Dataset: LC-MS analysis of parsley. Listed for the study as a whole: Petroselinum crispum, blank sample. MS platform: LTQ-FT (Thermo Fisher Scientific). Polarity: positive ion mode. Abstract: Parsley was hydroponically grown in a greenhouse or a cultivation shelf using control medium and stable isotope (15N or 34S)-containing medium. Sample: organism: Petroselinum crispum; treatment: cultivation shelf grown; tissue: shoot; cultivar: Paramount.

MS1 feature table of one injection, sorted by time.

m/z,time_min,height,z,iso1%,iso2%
718.616,11.35,3.5e5,-,-,-
968.505,11.35,3.4e5,-,-,-
634.654,11.35,2.7e5,-,-,-
970.499,11.35,2.6e5,-,-,-
884.542,11.40,4.5e5,-,-,-
882.570,11.50,3.0e5,-,-,-
610.718,11.50,2.9e5,-,-,-
702.620,11.50,2.6e5,-,-,-
868.547,11.50,2.4e5,-,-,-
862.604,11.50,2.4e5,-,-,-
618.660,11.54,2.3e5,-,-,-
290.847,11.59,3.2e6,-,-,-
542.731,11.59,2.6e6,1,9,55
626.692,11.59,2.4e6,1,18,65
458.770,11.59,2.3e6,1,5,44
374.808,11.59,2.1e6,-,-,-
710.654,11.59,2.1e6,-,-,-
794.615,11.59,1.6e6,1,26,81
712.652,11.59,1.6e6,1,13,25
878.577,11.59,1.2e6,1,22,87
206.886,11.59,1.1e6,-,-,-
292.845,11.59,9.2e5,-,-,-
962.536,11.59,8.0e5,-,-,-
376.807,11.59,7.5e5,-,-,-
678.708,11.59,4.4e5,-,-,-
1048.497,11.59,4.3e5,-,-,-
762.667,11.59,4.3e5,1,21,-
594.744,11.59,4.1e5,-,-,-
1046.487,11.59,3.9e5,-,-,-
846.634,11.59,3.7e5,-,-,-
798.611,11.59,3.7e5,-,-,-
510.783,11.59,3.6e5,-,-,-
630.690,11.59,3.5e5,-,-,-
930.595,11.59,3.3e5,-,-,-
546.728,11.59,3.1e5,-,-,-
426.822,11.59,2.5e5,-,-,-
293.145,11.85,5.1e5,-,-,-
185.032,11.85,2.4e5,-,-,-
418.155,11.99,2.3e5,-,-,-
652.228,12.04,9.1e5,1,24,-
